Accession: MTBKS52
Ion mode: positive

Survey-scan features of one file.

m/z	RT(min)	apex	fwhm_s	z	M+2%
277.098	0.93	1.8e2	3	-	-
707.163	0.93	1.3e2	3	-	-
133.063	0.93	6.4e1	5	-	-
325.099	0.94	3.9e2	2	-	-
490.148	0.94	2.4e2	3	-	-
127.042	0.94	2.1e2	3	-	-
145.052	0.94	1.4e2	2	-	-
484.085	0.94	1.3e2	2	-	-
1407.307	0.94	1.3e2	2	-	-
738.092	0.94	1.2e2	3	1	-
163.061	0.94	1.1e2	3	-	-
476.136	0.94	9.7e1	3	-	-
525.129	0.94	7.3e1	3	-	-
279.039	0.94	7.1e1	4	-	-
382.057	0.95	1.1e3	4	-	-
383.058	0.95	9.0e2	5	1	-
723.141	0.95	4.3e2	3	1	-
664.077	0.95	1.5e2	3	-	-
475.148	0.95	6.0e1	3	-	-
797.068	0.96	1.2e2	4	-	-
396.014	0.96	6.2e1	10	-	-
460.174	0.96	1.0e2	4	1	-
859.054	0.96	1.0e2	7	-	-
516.975	0.97	1.4e2	6	1	-
118.090	0.99	1.1e2	4	-	-
263.012	1.12	1.3e2	5	-	-
242.984	1.14	1.2e2	9	-	-
118.089	1.32	1.6e2	3	-	-
349.058	1.33	1.2e2	3	-	-
217.126	1.33	6.7e1	3	-	-
277.022	1.34	7.3e1	3	-	-
150.060	1.43	1.3e2	6	-	-
133.035	1.44	9.2e1	3	-	-
113.028	1.50	6.6e1	6	-	-
462.952	1.50	6.2e1	3	-	-
242.985	1.51	1.8e2	8	-	-
169.013	1.51	1.7e2	6	-	-
449.949	1.51	8.6e1	6	-	-
438.957	1.52	1.0e2	4	-	-
129.022	1.54	1.5e2	7	-	-
393.964	1.55	1.9e2	6	1	-
139.005	1.55	1.4e2	7	-	-
438.961	1.55	1.3e2	4	-	-
437.950	1.56	1.5e2	6	-	-
130.053	1.67	6.0e1	15	-	-
337.074	1.67	8.2e1	8	-	-
165.054	1.78	3.4e2	5	1	-
123.046	1.78	3.4e2	5	-	-
322.070	1.80	2.7e2	4	2	-
643.126	1.80	1.6e2	3	-	-
330.048	1.81	1.6e2	4	1	-
332.121	1.82	1.5e2	4	-	-
113.039	1.84	9.3e1	4	-	-
147.047	1.87	8.3e1	4	-	-
182.076	1.88	5.9e2	4	-	-
165.053	1.88	3.7e2	4	1	-
136.078	1.88	2.1e2	4	1	-
183.083	1.88	9.5e1	4	-	-
484.090	1.88	6.2e1	3	-	-
346.038	1.89	1.8e2	3	-	-
307.067	1.89	1.8e2	4	2	-
101.028	1.89	1.5e2	4	-	-
613.123	1.89	1.2e2	4	1	-
152.059	1.89	8.4e1	4	-	-
269.151	1.89	6.9e1	4	-	-
289.965	1.89	8.0e1	4	-	-
132.102	1.96	3.6e2	3	-	-
269.099	1.98	3.8e2	3	-	-
136.064	1.98	3.1e2	3	1	-
152.057	2.04	1.3e2	5	-	-
132.101	2.05	5.8e2	4	-	-
152.060	2.05	1.7e2	3	-	-
133.108	2.05	6.0e1	3	-	-
284.091	2.05	8.8e1	4	-	-
346.100	2.11	9.5e1	3	-	-
130.971	2.15	6.0e1	17	1	-
229.152	2.17	7.8e1	2	-	-
261.137	2.19	8.2e1	2	-	-
247.125	2.47	6.5e1	3	-	-
120.080	2.55	6.0e2	2	-	-
167.090	2.55	1.7e2	3	-	-
121.086	2.55	1.3e2	2	-	-
384.095	2.64	1.2e2	2	-	-
158.964	2.66	8.9e1	11	-	-
220.113	2.71	2.7e2	2	-	-
113.969	2.82	5.9e1	21	-	-
203.136	2.86	1.0e2	3	-	-
474.146	2.93	3.4e2	3	-	-
298.085	3.04	1.3e2	4	-	-
113.969	3.04	6.3e1	41	-	-
501.095	3.05	1.4e2	2	-	-
235.138	3.09	1.8e2	3	1	-
231.167	3.09	5.9e1	3	-	-
448.169	3.14	4.0e2	3	1	-
188.067	3.19	5.0e2	4	-	-
205.094	3.20	2.6e2	3	1	-
189.073	3.20	1.1e2	2	-	-
307.159	3.22	6.9e1	3	-	-
231.163	3.36	1.6e2	3	-	-
158.963	3.50	1.0e2	60	-	-
611.126	3.51	7.1e1	3	-	-
438.170	3.57	1.4e2	4	-	-
693.025	3.59	6.3e1	4	-	-
581.104	3.60	4.7e3	4	-	-
582.115	3.60	1.7e3	3	1	6
563.104	3.60	1.3e2	3	-	-
580.103	3.60	1.2e2	2	-	-
613.092	3.60	8.6e1	4	1	-
579.098	3.60	6.2e1	4	-	-
177.054	3.65	7.7e1	4	-	-
408.162	3.77	8.4e1	3	-	-
595.126	3.78	1.4e2	3	-	-
635.029	3.79	7.0e1	6	-	-
681.032	3.79	6.2e1	3	-	-
582.115	3.80	3.8e3	4	1	8
1161.189	3.80	2.6e2	2	1	-
613.098	3.80	1.8e2	7	1	11
563.098	3.80	1.7e2	4	-	-
1741.271	3.80	1.7e2	2	-	-
1215.112	3.80	1.3e2	3	1	-
582.842	3.80	1.1e2	2	-	-
608.063	3.80	1.0e2	3	2	-
1743.282	3.80	8.5e1	2	1	-
607.567	3.80	7.1e1	5	-	-
564.112	3.80	6.9e1	4	-	-
580.102	3.81	2.7e2	4	-	-
579.095	3.81	1.6e2	4	-	-
680.021	3.81	8.0e1	5	-	-
727.151	3.83	7.4e1	4	-	-
581.104	3.86	4.8e3	4	-	-
245.181	3.87	1.3e2	3	-	-
547.109	3.89	1.6e2	3	-	-
587.098	3.89	6.0e1	4	-	-
565.112	3.90	4.2e3	4	1	14
612.123	3.92	2.3e3	3	1	8
664.026	3.92	1.7e2	3	-	-
665.037	3.92	1.3e2	4	-	-
610.112	3.93	1.5e2	3	-	-
633.099	3.93	6.9e1	3	-	-
515.106	3.94	1.0e2	2	-	-
727.151	3.97	1.5e2	3	1	-
595.128	4.00	1.7e2	4	-	-
158.963	4.00	8.8e1	17	-	-
337.041	4.01	1.2e2	4	1	-
652.763	4.03	6.3e1	2	-	-
1183.121	4.05	1.4e2	3	-	-
587.098	4.05	8.7e1	5	-	-
592.074	4.05	8.6e1	3	-	-
1747.195	4.05	6.5e1	3	-	-
566.119	4.06	4.3e3	4	1	7
547.106	4.06	3.9e2	4	1	-
1129.208	4.06	2.8e2	2	1	-
1693.293	4.06	2.2e2	2	1	-
567.313	4.06	1.5e2	3	-	-
619.026	4.06	6.4e1	3	-	-
566.347	4.06	6.0e1	4	-	-
340.057	4.08	6.5e2	3	-	-
727.151	4.08	1.0e2	4	-	-
731.002	4.09	9.1e1	3	-	-
437.966	4.09	9.1e1	3	-	-
433.994	4.09	9.1e1	3	1	-
1068.022	4.09	7.8e1	3	-	-
611.119	4.10	1.7e2	4	-	-
450.086	4.12	3.5e2	3	-	-
448.079	4.13	6.0e1	4	-	-
566.120	4.16	2.3e3	4	1	6
548.114	4.16	7.7e1	4	-	-
618.022	4.16	6.7e1	4	-	-
235.162	4.26	1.3e3	2	-	-
236.172	4.26	4.5e2	2	-	-
596.130	4.29	2.3e3	3	1	8
433.090	4.29	2.3e2	3	1	-
648.032	4.29	1.6e2	4	-	-
649.036	4.29	1.4e2	3	-	-
470.226	4.29	9.3e1	2	-	-
617.101	4.29	8.0e1	4	-	-
130.971	4.32	6.0e1	25	-	-
480.193	4.34	6.2e2	3	1	-
757.141	4.39	4.7e3	3	1	12
811.051	4.39	7.6e1	3	-	-
787.148	4.41	3.7e3	3	1	13
626.137	4.42	2.5e3	3	1	8
482.208	4.42	4.1e2	3	1	-
463.097	4.42	1.2e2	3	-	-
678.038	4.43	1.2e2	4	-	-
679.044	4.43	1.1e2	4	-	-
219.099	4.44	7.0e1	3	-	-
535.111	4.45	5.1e2	3	1	-
480.194	4.46	5.4e2	3	-	-
482.209	4.51	3.0e2	3	1	-
653.089	4.52	1.2e2	3	-	-
715.078	4.52	6.0e1	3	-	-
683.096	4.53	9.1e2	4	1	11
595.131	4.53	2.0e2	4	-	-
279.160	4.54	7.2e1	4	-	-
433.090	4.56	2.8e2	4	-	-
158.963	4.57	1.1e2	56	-	-
787.153	4.60	6.4e1	4	1	-
347.153	4.63	9.1e1	3	-	-
339.056	4.63	3.3e2	3	-	-
669.120	4.64	7.3e1	4	-	-
503.159	4.65	7.7e2	3	1	-
311.116	4.65	2.2e2	2	1	-
538.195	4.65	1.7e2	2	-	-
341.121	4.65	1.7e2	3	-	-
520.158	4.65	1.1e2	5	-	-
358.127	4.65	9.0e1	3	1	-
757.143	4.66	2.8e2	3	1	-
593.110	4.66	1.5e2	4	-	-
520.166	4.66	1.2e2	4	1	-
323.119	4.67	1.1e2	3	-	-
787.151	4.67	7.1e1	4	-	-
147.045	4.68	2.4e2	3	1	-
331.140	4.69	1.1e2	2	-	-
463.093	4.73	1.6e2	5	-	-
449.083	4.74	3.2e2	3	1	-
339.062	4.75	1.2e2	3	-	-
321.050	4.76	8.0e1	3	-	-
577.112	4.79	6.1e1	13	-	-
147.047	4.84	1.0e2	3	-	-
801.161	4.85	6.0e3	3	1	13
793.140	4.85	6.5e1	4	-	-
771.151	4.86	7.9e3	4	1	13
741.147	4.86	3.4e3	3	1	12
331.066	4.86	5.5e2	4	-	-
493.103	4.86	5.5e2	3	1	-
825.070	4.87	1.0e2	4	-	-
793.126	4.87	6.3e1	5	-	-
824.059	4.88	9.5e1	3	-	-
655.137	4.90	3.7e2	3	-	-
347.062	4.91	1.1e2	4	-	-
577.110	4.91	7.0e1	4	-	-
182.189	4.98	8.3e1	3	-	-
671.139	5.00	8.3e1	4	-	-
130.970	5.00	6.1e1	29	-	-
595.129	5.01	7.6e1	22	-	-
639.146	5.03	1.4e3	3	1	9
609.142	5.07	1.2e2	3	-	-
577.115	5.09	6.7e2	3	1	9
625.133	5.12	2.9e2	4	1	-
317.016	5.12	9.9e1	5	-	-
741.149	5.12	3.6e2	3	1	-
569.154	5.13	7.9e1	3	-	-
801.166	5.15	9.1e1	3	-	-
771.157	5.17	3.5e2	3	1	14
772.153	5.17	1.5e2	4	-	-
639.149	5.17	6.5e1	4	-	-
158.963	5.19	1.1e2	11	-	-
503.161	5.20	6.5e1	3	-	-
130.970	5.23	5.8e1	13	-	-
353.071	5.23	4.0e2	3	-	-
859.126	5.26	5.5e2	2	1	16
493.088	5.29	4.3e3	2	-	-
494.099	5.29	1.7e3	4	-	-
985.177	5.29	1.2e3	3	1	16
495.110	5.29	5.2e2	4	-	-
1038.084	5.29	1.1e2	4	-	-
588.037	5.29	9.4e1	4	1	-
331.063	5.29	9.2e1	4	1	-
988.177	5.29	7.5e1	3	-	-
829.120	5.31	1.3e2	3	1	17
592.013	5.31	6.3e1	3	1	-
463.095	5.32	3.7e2	3	1	-
191.141	5.35	6.0e1	4	-	-
659.150	5.46	1.1e2	3	1	-
831.167	5.51	2.6e2	3	1	-
493.103	5.51	5.7e2	4	1	-
331.068	5.51	8.3e1	4	-	-
689.158	5.53	5.9e2	4	1	13
801.167	5.56	6.5e1	4	1	-
659.155	5.63	1.9e2	4	1	-
719.164	5.64	1.0e2	3	-	-
130.970	5.64	6.0e1	31	-	-
801.162	5.67	3.3e2	3	1	-
567.132	5.69	6.1e1	3	1	-
689.157	5.72	7.5e2	3	1	-
771.157	5.75	7.9e1	4	-	-
411.016	5.77	2.9e2	4	1	-
579.096	5.81	1.1e2	3	-	-
468.203	5.83	7.5e1	4	-	-
113.968	5.85	7.1e1	154	-	-
699.141	6.05	1.2e2	3	-	-
689.160	6.14	1.0e2	6	1	-
130.968	6.21	6.5e1	4	-	-
430.108	6.31	1.1e2	3	1	-
399.181	6.31	6.0e1	3	-	-
481.293	6.33	8.2e1	3	-	-
669.130	6.35	5.9e1	4	-	-
158.965	6.95	1.3e2	5	-	-
599.263	6.99	6.1e1	2	-	-
497.120	7.03	7.1e1	5	1	-
128.955	7.05	5.8e1	4	-	-
331.065	7.08	7.5e2	4	-	-
332.072	7.08	1.7e2	4	-	-
527.121	7.10	3.6e2	4	1	-
149.136	7.15	9.7e1	4	-	-
275.188	7.16	8.5e2	3	-	-
351.196	7.16	6.5e2	3	-	-
710.317	7.16	6.2e2	3	-	-
293.198	7.16	6.1e2	3	1	-
711.324	7.16	5.2e2	3	1	44
195.134	7.16	2.6e2	4	1	-
276.196	7.16	2.3e2	4	-	-
364.117	7.16	2.2e2	4	1	-
681.372	7.16	1.6e2	2	-	-
352.205	7.16	1.5e2	3	-	-
383.137	7.16	1.2e2	3	-	-
679.392	7.16	9.9e1	3	-	-
367.167	7.16	6.9e1	4	-	-
159.119	7.16	5.9e1	3	-	-
235.163	7.16	5.9e1	4	-	-
497.120	7.21	6.7e1	3	1	-
527.121	7.30	2.3e2	3	-	-
130.970	7.30	7.2e1	85	-	-
158.963	7.31	1.4e2	148	1	-
113.969	7.34	6.5e1	38	-	-
165.128	7.52	8.1e1	3	-	-
323.068	7.52	6.0e1	4	1	-
717.360	7.59	2.5e2	3	-	-
714.348	7.59	7.2e2	3	1	25
295.214	7.59	6.2e2	4	1	-
277.206	7.59	3.8e2	3	-	-
354.221	7.59	1.5e2	3	-	-
149.134	7.59	1.4e2	3	1	-
685.403	7.59	1.4e2	4	-	-
266.052	7.59	1.0e2	4	-	-
213.145	7.59	1.0e2	3	-	-
177.127	7.59	7.0e1	4	-	-
159.116	7.59	6.4e1	3	-	-
195.136	7.60	3.4e2	3	1	-
387.153	7.60	7.8e1	4	-	-
719.345	7.60	7.6e1	4	-	-
481.293	7.60	6.4e1	3	-	-
179.138	7.70	5.5e2	3	-	-
482.206	7.70	5.4e2	3	-	-
161.130	7.70	4.6e2	3	-	-
483.208	7.70	3.0e2	4	1	-
197.151	7.70	2.1e2	3	-	-
269.075	7.70	1.8e2	3	1	59
453.253	7.70	1.2e2	3	-	-
162.137	7.70	8.3e1	4	-	-
238.061	7.70	1.6e2	5	-	-
130.971	7.77	6.4e1	93	1	-
602.312	7.93	6.9e1	4	-	-
257.221	7.94	5.9e1	3	-	-
549.272	7.95	4.2e2	4	1	8
567.280	7.95	2.4e2	4	1	8
607.264	7.95	6.9e1	5	1	-
638.200	7.96	1.3e2	4	-	-
301.243	7.96	1.2e2	4	-	-
531.260	7.96	9.1e1	4	1	-
639.198	7.96	8.8e1	3	-	-
228.192	8.30	7.9e1	9	-	-
113.969	8.70	6.4e1	33	-	-
432.215	9.10	2.1e2	6	-	-
795.280	9.10	1.1e2	5	1	-
121.068	9.10	1.1e2	4	-	-
425.112	9.10	6.5e1	5	-	-
387.156	9.11	1.2e3	4	1	-
409.141	9.11	2.8e2	5	-	-
404.186	9.11	2.1e2	4	1	-
105.075	9.11	1.6e2	6	-	-
795.270	9.11	1.1e2	4	1	-
790.321	9.11	1.1e2	3	1	-
486.065	9.11	6.2e1	4	-	-
418.200	9.12	1.8e2	8	1	-
105.076	9.12	1.4e2	5	-	-
474.222	9.12	1.3e2	5	1	-
466.192	9.12	9.8e1	4	-	-
121.071	9.12	1.2e2	4	-	-
433.224	9.13	6.3e1	7	-	-
141.963	9.38	5.9e1	28	-	-
158.963	9.76	1.0e2	11	-	-
112.021	10.02	6.2e1	23	-	-
337.225	10.26	1.1e2	10	1	-
353.254	10.29	1.5e2	7	-	-
699.305	10.29	1.2e2	8	1	24
497.287	10.30	6.4e1	7	1	-
694.352	10.31	6.8e1	7	-	-
659.320	10.31	6.2e1	5	-	-
381.244	10.37	9.1e1	14	-	-
476.252	10.42	7.9e1	6	-	-
518.292	10.46	2.9e2	7	1	-
699.307	10.56	3.4e2	7	1	15
367.131	10.56	6.3e1	9	2	-
353.253	10.57	3.7e2	7	1	-
694.347	10.57	2.0e2	7	1	14
730.233	10.57	1.4e2	7	1	-
261.212	10.58	6.0e1	5	-	-
476.250	10.65	2.9e2	7	1	-
518.292	10.70	6.6e2	7	1	6
277.206	10.96	1.5e2	7	-	-
158.963	11.07	6.9e1	45	-	-
333.229	11.12	1.0e2	5	-	-
478.265	11.19	2.5e2	7	1	-
520.307	11.25	7.9e2	8	1	6
579.243	11.26	6.5e1	7	-	-
579.253	11.28	6.6e1	6	-	-
333.231	11.43	7.9e1	5	1	-
469.210	11.44	7.8e1	9	-	-
